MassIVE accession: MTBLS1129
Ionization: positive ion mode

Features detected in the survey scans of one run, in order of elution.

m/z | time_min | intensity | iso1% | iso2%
717.413 | 7.46 | 1.2e4 | 45 | -
269.227 | 7.46 | 1.2e4 | - | -
735.388 | 7.46 | 1.1e4 | 48 | 49
727.564 | 7.46 | 1.0e4 | - | -
128.061 | 7.46 | 9.9e3 | - | -
245.154 | 7.46 | 9.7e3 | - | -
247.170 | 7.46 | 9.6e3 | 17 | -
115.053 | 7.46 | 9.3e3 | - | -
740.556 | 7.46 | 9.1e3 | - | -
807.566 | 7.46 | 8.7e3 | - | -
273.183 | 7.46 | 8.5e3 | - | -
723.431 | 7.46 | 8.3e3 | 44 | -
283.206 | 7.46 | 7.4e3 | - | -
175.147 | 7.46 | 7.3e3 | - | -
233.152 | 7.46 | 6.8e3 | - | -
207.136 | 7.46 | 6.1e3 | - | -
850.553 | 7.46 | 6.0e3 | 46 | -
131.084 | 7.46 | 5.9e3 | - | -
502.330 | 7.46 | 5.9e3 | - | -
518.359 | 7.47 | 4.0e4 | 23 | 7
754.535 | 7.47 | 2.4e4 | 38 | -
215.179 | 7.47 | 1.2e4 | - | -
389.177 | 7.47 | 8.3e3 | - | -
287.201 | 7.47 | 7.5e3 | - | -
502.323 | 7.47 | 7.2e3 | - | -
540.340 | 7.47 | 6.6e3 | 22 | -
145.101 | 7.47 | 5.6e3 | - | -
546.355 | 7.47 | 5.5e3 | - | -
480.345 | 7.47 | 3.3e4 | 21 | -
435.181 | 7.47 | 7.0e3 | 27 | -
522.355 | 7.48 | 9.5e3 | - | -
584.404 | 7.48 | 7.0e3 | 31 | -
305.247 | 7.48 | 2.1e4 | - | -
562.421 | 7.48 | 1.6e4 | 28 | -
261.130 | 7.49 | 5.7e3 | - | -
564.401 | 7.50 | 5.6e3 | - | -
151.034 | 7.51 | 8.5e3 | - | -
310.311 | 7.51 | 6.9e3 | - | -
241.884 | 7.51 | 6.6e3 | - | -
280.098 | 7.51 | 6.6e3 | - | -
214.089 | 7.51 | 4.0e4 | 12 | 5
256.263 | 7.52 | 2.7e4 | - | -
744.588 | 7.53 | 1.2e4 | - | -
343.284 | 7.53 | 1.0e4 | - | -
560.374 | 7.53 | 9.7e3 | 26 | -
718.572 | 7.53 | 5.8e3 | - | -
370.276 | 7.54 | 4.1e4 | - | -
548.378 | 7.54 | 2.4e4 | 30 | 10
371.274 | 7.54 | 1.2e4 | 32 | -
293.178 | 7.54 | 9.0e3 | - | -
199.187 | 7.54 | 7.5e3 | - | -
219.210 | 7.54 | 3.9e4 | 15 | -
352.177 | 7.54 | 2.8e4 | 20 | 37
311.152 | 7.54 | 2.7e4 | 20 | 37
255.232 | 7.54 | 1.5e4 | - | -
334.204 | 7.54 | 1.2e4 | 20 | -
318.227 | 7.54 | 1.0e4 | 33 | 17
238.222 | 7.55 | 1.7e4 | - | -
220.211 | 7.55 | 5.7e3 | - | -
455.180 | 7.56 | 2.7e4 | 23 | -
368.198 | 7.56 | 2.5e4 | 42 | -
714.737 | 7.56 | 2.0e4 | - | -
377.184 | 7.56 | 1.7e4 | 48 | -
753.359 | 7.56 | 8.3e3 | 42 | -
378.183 | 7.56 | 7.9e3 | 37 | -
360.210 | 7.56 | 7.4e3 | 54 | -
529.255 | 7.56 | 7.1e3 | 28 | -
484.436 | 7.56 | 2.4e4 | 30 | -
473.411 | 7.56 | 1.7e4 | - | -
735.671 | 7.56 | 1.7e4 | - | -
159.076 | 7.56 | 1.7e4 | - | -
325.138 | 7.56 | 7.8e3 | - | -
510.451 | 7.57 | 4.3e4 | 30 | 5
804.397 | 7.57 | 1.2e4 | 42 | -
602.416 | 7.57 | 1.2e4 | 44 | -
485.436 | 7.57 | 6.3e3 | - | -
624.398 | 7.57 | 6.8e3 | - | -
757.377 | 7.57 | 6.6e3 | 44 | -
703.448 | 7.57 | 5.5e3 | - | -
245.224 | 7.58 | 1.5e4 | - | -
354.294 | 7.58 | 7.5e3 | - | -
670.420 | 7.58 | 6.6e3 | - | -
717.892 | 7.58 | 4.3e4 | 9 | -
327.216 | 7.58 | 3.3e4 | 31 | -
718.029 | 7.58 | 2.0e4 | - | -
465.234 | 7.58 | 1.9e4 | - | -
712.451 | 7.58 | 1.8e4 | 52 | -
739.390 | 7.58 | 1.8e4 | - | -
147.044 | 7.58 | 1.7e4 | - | -
128.061 | 7.58 | 1.5e4 | - | -
605.549 | 7.58 | 1.3e4 | 42 | -
627.532 | 7.58 | 1.3e4 | 39 | -
171.116 | 7.58 | 1.2e4 | - | -
185.131 | 7.58 | 1.2e4 | - | -
592.467 | 7.58 | 1.0e4 | 33 | -
609.486 | 7.58 | 7.8e3 | 38 | -
105.069 | 7.58 | 7.7e3 | - | -
633.520 | 7.58 | 7.1e3 | 42 | -
411.178 | 7.58 | 6.9e3 | 28 | -
163.147 | 7.58 | 6.5e3 | - | -
433.192 | 7.58 | 6.1e3 | 35 | -
243.210 | 7.58 | 6.0e3 | - | -
271.282 | 7.58 | 5.7e3 | - | -
235.169 | 7.59 | 5.3e4 | 16 | -
778.533 | 7.59 | 3.7e4 | - | -
207.136 | 7.59 | 2.8e4 | 13 | -
359.165 | 7.59 | 2.4e4 | - | -
740.553 | 7.59 | 1.7e4 | - | -
245.227 | 7.59 | 1.6e4 | - | -
217.158 | 7.59 | 1.6e4 | - | -
603.532 | 7.59 | 1.4e4 | 39 | -
203.179 | 7.59 | 1.4e4 | 17 | -
184.072 | 7.59 | 1.4e4 | - | -
115.053 | 7.59 | 1.4e4 | - | -
223.170 | 7.59 | 1.3e4 | 14 | -
249.185 | 7.59 | 1.2e4 | - | -
131.084 | 7.59 | 1.2e4 | - | -
177.164 | 7.59 | 9.6e3 | 17 | -
209.152 | 7.59 | 9.5e3 | - | -
199.147 | 7.59 | 9.2e3 | - | -
135.116 | 7.59 | 9.1e3 | - | -
577.519 | 7.59 | 8.9e3 | 48 | -
236.171 | 7.59 | 8.6e3 | - | -
191.179 | 7.59 | 8.5e3 | - | -
189.125 | 7.59 | 8.2e3 | - | -
614.449 | 7.59 | 8.1e3 | - | -
175.147 | 7.59 | 8.0e3 | - | -
346.273 | 7.59 | 8.0e3 | - | -
91.054 | 7.59 | 7.9e3 | - | -
121.100 | 7.59 | 7.9e3 | - | -
129.069 | 7.59 | 7.5e3 | - | -
161.094 | 7.59 | 7.3e3 | - | -
193.120 | 7.59 | 7.2e3 | - | -
145.101 | 7.59 | 7.1e3 | - | -
151.147 | 7.59 | 6.9e3 | - | -
117.069 | 7.59 | 6.8e3 | - | -
149.096 | 7.59 | 6.2e3 | - | -
137.131 | 7.59 | 6.1e3 | - | -
307.666 | 7.59 | 5.9e3 | - | -
119.084 | 7.59 | 5.9e3 | - | -
133.101 | 7.59 | 5.7e3 | - | -
625.516 | 7.59 | 5.5e3 | 40 | -
766.569 | 7.59 | 5.0e4 | 33 | -
804.549 | 7.59 | 4.3e4 | 33 | -
118.065 | 7.59 | 2.8e4 | - | -
669.416 | 7.59 | 1.7e4 | - | -
687.387 | 7.59 | 1.6e4 | 52 | 49
782.847 | 7.59 | 1.6e4 | - | -
769.582 | 7.59 | 1.4e4 | 55 | -
223.167 | 7.59 | 1.3e4 | 14 | -
358.276 | 7.59 | 9.3e3 | - | -
792.579 | 7.59 | 8.7e3 | - | -
365.167 | 7.59 | 7.1e3 | - | -
167.106 | 7.59 | 7.1e3 | - | -
755.364 | 7.59 | 6.8e3 | 44 | -
802.535 | 7.59 | 5.7e3 | - | -
754.535 | 7.60 | 5.4e4 | 32 | -
787.600 | 7.60 | 4.1e4 | - | -
788.615 | 7.60 | 3.6e4 | 33 | -
759.570 | 7.60 | 2.6e4 | - | -
502.327 | 7.60 | 1.6e4 | 24 | -
675.430 | 7.60 | 1.1e4 | 39 | -
417.198 | 7.60 | 9.0e3 | 24 | -
365.161 | 7.60 | 8.2e3 | - | -
813.681 | 7.60 | 7.0e3 | 50 | -
876.569 | 7.60 | 5.8e3 | - | -
830.559 | 7.60 | 5.7e3 | - | -
764.541 | 7.60 | 5.6e3 | 40 | -
723.490 | 7.60 | 5.5e3 | - | -
536.466 | 7.60 | 6.7e3 | - | -
282.277 | 7.61 | 4.1e4 | 18 | -
313.272 | 7.61 | 2.2e4 | 19 | -
425.286 | 7.62 | 1.5e4 | 24 | -
544.377 | 7.63 | 7.0e3 | 35 | -
510.352 | 7.63 | 7.7e3 | 26 | -
125.084 | 7.65 | 9.5e3 | - | -
353.232 | 7.65 | 6.7e3 | - | -
247.167 | 7.65 | 6.2e3 | - | -
387.181 | 7.66 | 4.4e4 | 21 | 32
369.210 | 7.66 | 3.1e4 | - | -
313.255 | 7.66 | 2.6e4 | - | -
385.178 | 7.66 | 8.2e3 | - | -
331.593 | 7.66 | 7.1e3 | - | -
552.400 | 7.66 | 5.9e3 | - | -
371.266 | 7.67 | 5.7e3 | - | -
574.384 | 7.67 | 9.2e3 | 29 | -
506.360 | 7.68 | 1.6e4 | 25 | -
588.438 | 7.68 | 6.4e3 | 38 | -
734.583 | 7.68 | 6.0e3 | - | -
341.304 | 7.68 | 2.7e4 | 20 | -
189.164 | 7.68 | 1.5e4 | - | -
546.485 | 7.68 | 1.2e4 | - | -
259.242 | 7.68 | 1.0e4 | - | -
725.830 | 7.68 | 1.0e4 | - | -
344.244 | 7.68 | 9.8e3 | 31 | 19
818.595 | 7.68 | 9.6e3 | - | -
772.610 | 7.68 | 8.0e3 | 33 | 70
760.863 | 7.68 | 7.3e3 | - | -
498.453 | 7.68 | 6.0e3 | - | -
782.851 | 7.69 | 4.5e4 | 7 | -
